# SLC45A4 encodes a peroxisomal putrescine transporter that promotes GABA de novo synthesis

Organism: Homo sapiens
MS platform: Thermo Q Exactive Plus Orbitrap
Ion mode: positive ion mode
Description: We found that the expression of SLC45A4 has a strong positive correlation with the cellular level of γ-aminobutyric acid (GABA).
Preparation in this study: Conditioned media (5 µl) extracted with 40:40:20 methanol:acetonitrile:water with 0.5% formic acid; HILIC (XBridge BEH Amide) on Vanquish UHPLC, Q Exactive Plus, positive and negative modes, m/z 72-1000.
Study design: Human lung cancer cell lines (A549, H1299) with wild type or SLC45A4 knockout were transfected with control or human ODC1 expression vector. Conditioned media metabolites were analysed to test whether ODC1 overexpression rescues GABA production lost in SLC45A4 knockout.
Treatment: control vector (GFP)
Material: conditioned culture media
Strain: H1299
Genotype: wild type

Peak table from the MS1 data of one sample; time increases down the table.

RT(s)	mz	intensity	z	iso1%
579	244.227	5.7e4	-	-
580	222.063	1.2e5	-	-
580	106.050	4.8e4	-	-
580	203.068	2.3e5	-	-
580	206.068	6.8e4	-	-
581	200.128	2.0e5	-	-
581	195.114	1.2e5	-	-
581	179.118	5.8e4	-	-
581	230.079	2.6e5	-	-
581	201.037	5.9e4	-	-
583	271.079	4.8e4	-	-
583	153.077	4.8e4	-	-
583	157.080	5.3e4	-	-
583	123.085	5.3e4	-	-
584	274.960	6.1e4	-	-
584	160.062	6.1e4	-	-
586	233.079	1.0e5	-	-
587	384.208	2.8e5	-	-
587	167.118	5.8e4	-	-
588	365.136	2.3e5	-	-
588	181.134	5.4e4	-	-
589	337.105	2.5e5	1	22
589	299.111	1.4e5	-	-
589	194.154	6.8e4	-	-
590	139.062	9.5e4	-	-
590	287.100	4.8e4	-	-
590	366.140	6.3e4	-	-
590	198.186	5.5e4	-	-
594	222.149	4.7e4	-	-
595	203.934	9.0e4	-	-
595	481.318	4.9e4	-	-
595	163.983	4.8e4	-	-
596	162.907	2.6e5	-	-
597	261.110	2.6e5	-	-
597	393.298	6.1e4	-	-
602	239.089	9.7e4	-	-
602	264.145	4.8e4	-	-
603	107.967	7.2e4	-	-
604	232.023	6.9e4	-	-
607	263.013	2.0e5	-	-
607	284.996	5.5e4	-	-
608	243.027	5.9e4	-	-
611	195.155	9.2e4	-	-
612	385.091	8.6e4	-	-
615	264.061	8.6e4	-	-
616	186.953	5.4e4	-	-
621	253.045	5.6e4	-	-
621	249.050	1.5e5	-	-
621	481.318	4.8e4	-	-
622	269.016	1.4e5	-	-
625	200.968	6.1e4	-	-
625	144.928	5.3e4	-	-
626	134.967	1.2e5	-	-
626	254.005	1.6e5	-	-
627	181.994	3.5e5	-	-
627	230.989	1.2e5	-	-
627	156.949	7.4e4	-	-
629	247.034	9.2e4	-	-
634	163.983	4.8e4	-	-
638	392.265	4.8e4	-	-
639	133.097	8.1e4	-	-
642	296.101	5.9e4	-	-
642	117.104	4.0e5	-	-
643	301.089	6.8e4	-	-
643	177.039	5.1e4	-	-
643	87.067	5.9e4	-	-
643	293.116	5.6e4	-	-
644	207.159	6.8e4	-	-
644	151.197	1.5e5	-	-
644	181.064	7.8e4	-	-
645	225.103	2.4e5	-	-
645	361.271	7.9e4	-	-
645	150.179	1.3e5	-	-
645	147.169	1.3e5	-	-
645	129.139	9.3e4	-	-
645	115.123	5.2e4	-	-
646	152.203	3.8e5	-	-
646	159.113	5.0e4	-	-
646	183.144	1.6e5	-	-
646	197.101	1.2e5	-	-
646	219.110	1.2e5	-	-
646	584.357	6.3e4	-	-
646	564.360	5.1e4	-	-
646	383.253	5.0e4	-	-
647	205.143	5.2e4	-	-
648	650.397	5.6e4	-	-
649	176.117	6.4e4	-	-
649	419.276	3.9e5	-	-
649	181.061	1.0e5	-	-
649	136.112	9.1e4	-	-
649	219.095	6.9e4	-	-
650	112.087	1.1e5	-	-
650	181.218	7.9e4	-	-
650	179.124	2.5e5	-	-
650	303.047	2.1e5	-	-
650	153.125	1.9e5	-	-
650	202.118	5.0e4	-	-
650	343.039	9.1e4	-	-
650	133.112	4.9e4	-	-
651	89.090	6.2e4	-	-
651	150.125	1.7e5	-	-
651	164.113	1.1e5	-	-
652	259.116	7.4e4	-	-
652	177.108	6.3e4	-	-
652	181.064	6.3e4	-	-
652	540.330	4.8e4	-	-
652	133.099	1.8e5	-	-
652	399.178	7.3e4	-	-
653	146.093	8.1e4	-	-
653	267.144	5.2e4	-	-
653	174.149	5.1e4	-	-
653	134.111	2.5e5	-	-
653	133.099	1.8e5	-	-
653	481.317	5.9e4	-	-
654	202.084	3.9e5	-	-
654	129.114	7.7e4	-	-
654	302.197	5.1e4	-	-
654	131.112	1.0e5	-	-
654	323.080	4.8e4	-	-
654	301.098	9.6e4	-	-
655	127.098	3.3e5	-	-
655	131.101	5.4e4	-	-
655	180.108	1.2e5	-	-
656	157.170	4.9e4	-	-
657	420.280	9.5e4	-	-
657	460.276	5.3e4	-	-
658	153.103	5.4e4	-	-
660	287.100	4.9e4	-	-
662	401.208	1.4e5	-	-
662	392.265	4.8e4	-	-
666	335.182	7.6e4	-	-
672	120.104	6.5e4	-	-
672	140.138	9.6e4	-	-
672	121.102	7.8e4	-	-
672	117.104	3.8e5	-	-
673	121.088	2.9e5	-	-
673	138.129	1.8e5	-	-
673	121.125	1.7e5	-	-
675	99.045	4.9e4	-	-
677	140.141	7.0e4	-	-
677	101.060	4.8e4	-	-
682	76.104	6.2e4	-	-
688	200.201	4.9e4	-	-
689	584.357	5.7e4	-	-
692	91.114	5.2e4	-	-
692	191.077	6.7e4	-	-
694	129.139	4.8e4	-	-
694	169.095	7.7e4	-	-
696	99.092	8.7e4	-	-
698	84.081	3.4e5	-	-
699	102.092	2.5e5	-	-
700	128.071	9.5e4	-	-
706	302.197	5.0e4	-	-
716	215.125	8.9e4	-	-
718	182.978	2.0e5	-	-
720	157.050	4.8e4	-	-
726	337.899	6.3e4	-	-
727	147.169	6.5e4	-	-
727	129.139	5.4e4	-	-
732	338.108	5.1e4	-	-
735	197.968	4.8e4	-	-
737	232.023	6.1e4	-	-
744	166.098	5.7e4	-	-
745	309.218	5.2e4	-	-
745	213.160	4.8e4	-	-
746	119.086	5.1e4	-	-
747	584.357	4.9e4	-	-
749	540.331	5.1e4	-	-
749	650.396	6.4e4	-	-
750	606.370	6.8e4	-	-
756	185.165	5.2e4	-	-
758	172.058	7.3e4	-	-
758	177.039	5.1e4	-	-
758	371.252	5.1e4	-	-
758	197.090	7.6e4	-	-
758	156.949	6.8e4	-	-
760	433.284	4.8e4	-	-
760	182.139	4.8e4	-	-
762	233.100	8.2e4	-	-
764	503.331	5.2e4	-	-
766	222.005	1.0e5	-	-
767	176.140	2.9e5	-	-
767	134.118	5.0e4	-	-
767	173.079	1.9e5	-	-
767	503.331	4.8e4	-	-
768	176.997	6.7e4	-	-
768	241.148	5.0e4	-	-
769	231.084	9.0e4	-	-
769	105.043	6.9e4	-	-
772	205.143	5.2e4	-	-
773	241.050	9.9e4	-	-
773	157.975	6.2e4	-	-
773	200.023	1.2e5	-	-
774	206.078	5.0e4	-	-
775	150.179	1.9e5	-	-
775	151.197	2.1e5	-	-
775	186.996	6.4e4	-	-
775	239.978	5.0e4	-	-
775	280.955	7.1e4	-	-
775	247.004	5.5e4	-	-
